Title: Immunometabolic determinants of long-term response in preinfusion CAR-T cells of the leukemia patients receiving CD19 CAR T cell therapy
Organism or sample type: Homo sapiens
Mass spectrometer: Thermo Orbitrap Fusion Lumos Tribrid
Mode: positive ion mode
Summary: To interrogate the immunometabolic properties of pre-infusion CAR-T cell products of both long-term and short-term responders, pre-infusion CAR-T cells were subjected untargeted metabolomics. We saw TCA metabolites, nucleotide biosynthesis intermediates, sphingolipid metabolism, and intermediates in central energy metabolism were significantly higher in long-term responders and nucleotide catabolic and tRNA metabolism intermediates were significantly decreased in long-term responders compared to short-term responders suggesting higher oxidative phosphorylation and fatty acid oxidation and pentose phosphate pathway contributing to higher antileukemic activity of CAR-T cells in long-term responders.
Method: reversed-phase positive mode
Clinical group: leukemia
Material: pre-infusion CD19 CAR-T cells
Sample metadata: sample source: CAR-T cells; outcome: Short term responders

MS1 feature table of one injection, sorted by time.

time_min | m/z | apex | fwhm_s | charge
1.55 | 121.0396 | 2.9e5 | 5 | -
1.55 | 338.1019 | 2.9e5 | 2 | -
1.55 | 161.9973 | 2.9e5 | 2 | -
1.55 | 665.1144 | 2.8e5 | 3 | -
1.55 | 733.1105 | 2.7e5 | 2 | -
1.55 | 401.9894 | 2.7e5 | 5 | -
1.55 | 273.0813 | 2.6e5 | 2 | -
1.55 | 162.9736 | 2.5e5 | 2 | -
1.55 | 198.0373 | 2.5e5 | 3 | -
1.55 | 332.5620 | 2.5e5 | 3 | -
1.55 | 333.0610 | 2.2e5 | 2 | -
1.55 | 664.1165 | 2.2e5 | 3 | -
1.55 | 214.1413 | 2.1e5 | 2 | -
1.55 | 147.0232 | 2.0e5 | 4 | -
1.55 | 167.0295 | 2.0e5 | 3 | -
1.55 | 231.5387 | 1.9e5 | 3 | -
1.55 | 158.0448 | 1.6e5 | 3 | -
1.55 | 241.2163 | 1.5e5 | 48 | -
1.56 | 152.0567 | 1.2e6 | 4 | -
1.56 | 349.0543 | 8.2e5 | 3 | 1
1.56 | 102.1276 | 7.6e5 | 2 | -
1.56 | 113.9636 | 6.6e5 | 11 | -
1.56 | 125.0363 | 5.5e5 | 3 | -
1.56 | 179.0487 | 3.4e5 | 3 | -
1.56 | 224.0682 | 2.6e5 | 9 | -
1.56 | 233.0592 | 2.6e5 | 3 | -
1.56 | 175.9767 | 2.3e5 | 3 | -
1.56 | 179.0228 | 2.1e5 | 3 | -
1.56 | 146.0271 | 2.1e5 | 2 | -
1.56 | 202.0890 | 1.9e5 | 5 | -
1.56 | 212.9835 | 1.9e5 | 6 | -
1.56 | 655.1541 | 1.9e5 | 3 | -
1.56 | 135.0029 | 1.5e5 | 4 | -
1.57 | 124.0393 | 6.6e5 | 15 | -
1.57 | 386.0472 | 6.5e5 | 5 | -
1.57 | 126.0549 | 5.4e5 | 6 | -
1.57 | 140.0704 | 1.6e5 | 7 | -
1.58 | 133.0317 | 6.1e5 | 3 | -
1.58 | 175.0017 | 2.4e5 | 4 | -
1.58 | 352.0553 | 1.9e5 | 4 | -
1.60 | 113.9636 | 9.4e5 | 2 | -
1.60 | 128.9507 | 4.3e5 | 11 | -
1.60 | 142.9481 | 2.1e5 | 6 | -
1.62 | 113.1072 | 6.1e5 | 10 | -
1.63 | 125.0363 | 5.5e5 | 4 | -
1.63 | 182.9853 | 3.2e5 | 13 | -
1.63 | 114.9713 | 2.4e5 | 9 | -
1.63 | 116.0526 | 1.7e5 | 23 | -
1.64 | 120.0236 | 2.9e5 | 28 | -
1.67 | 139.9821 | 1.0e6 | 27 | -
1.67 | 130.9664 | 2.9e5 | 10 | -
1.67 | 114.0733 | 1.5e5 | 20 | -
1.68 | 132.0363 | 2.0e5 | 2 | -
1.70 | 137.0457 | 7.0e5 | 10 | -
1.71 | 139.0501 | 4.8e5 | 16 | -
1.71 | 348.9558 | 2.6e5 | 9 | -
1.71 | 332.9832 | 1.7e5 | 12 | -
1.71 | 148.0186 | 1.6e5 | 28 | -
1.71 | 202.0879 | 1.5e5 | 6 | -
1.72 | 292.0054 | 4.3e5 | 7 | -
1.72 | 128.0192 | 2.7e5 | 44 | -
1.72 | 114.0265 | 2.6e5 | 6 | -
1.72 | 459.0098 | 2.1e5 | 6 | -
1.72 | 142.0202 | 1.9e5 | 3 | -
1.72 | 241.0234 | 1.2e6 | 9 | 1
1.72 | 137.1324 | 1.0e6 | 11 | -
1.72 | 131.0306 | 9.3e5 | 3 | -
1.72 | 417.0696 | 8.5e5 | 5 | 1
1.72 | 160.0319 | 6.6e5 | 5 | -
1.72 | 437.0281 | 3.6e5 | 5 | -
1.72 | 424.0153 | 2.4e5 | 5 | -
1.72 | 459.0576 | 2.3e5 | 6 | -
1.72 | 216.0329 | 2.0e5 | 5 | -
1.72 | 405.2090 | 1.5e5 | 6 | -
1.73 | 179.0489 | 1.2e6 | 6 | 1
1.73 | 197.0594 | 1.2e6 | 6 | 1
1.73 | 132.0370 | 1.1e6 | 5 | -
1.73 | 151.0540 | 5.7e5 | 6 | -
1.73 | 140.0088 | 5.5e5 | 6 | 1
1.73 | 235.0154 | 4.7e5 | 7 | -
1.73 | 130.0245 | 4.6e5 | 6 | -
1.73 | 431.0584 | 4.6e5 | 6 | 1
1.73 | 529.0352 | 3.5e5 | 6 | -
1.73 | 113.0202 | 3.4e5 | 6 | -
1.73 | 183.1017 | 2.4e5 | 95 | -
1.73 | 213.0798 | 2.4e5 | 6 | -
1.73 | 150.0479 | 2.2e5 | 7 | -
1.73 | 112.0139 | 2.1e5 | 6 | -
1.73 | 415.0804 | 2.0e5 | 5 | -
1.73 | 296.9841 | 1.9e5 | 8 | -
1.73 | 259.0342 | 1.6e5 | 5 | -
1.73 | 110.0086 | 1.6e5 | 63 | -
1.74 | 141.0151 | 1.1e6 | 7 | 1
1.74 | 447.0300 | 8.8e5 | 5 | 1
1.74 | 415.0936 | 7.2e5 | 5 | 1
1.74 | 402.0330 | 6.8e5 | 5 | 1
1.74 | 218.0351 | 6.2e5 | 6 | -
1.74 | 133.0432 | 3.6e5 | 4 | -
1.74 | 437.0754 | 2.9e5 | 6 | -
1.74 | 303.9580 | 2.5e5 | 10 | -
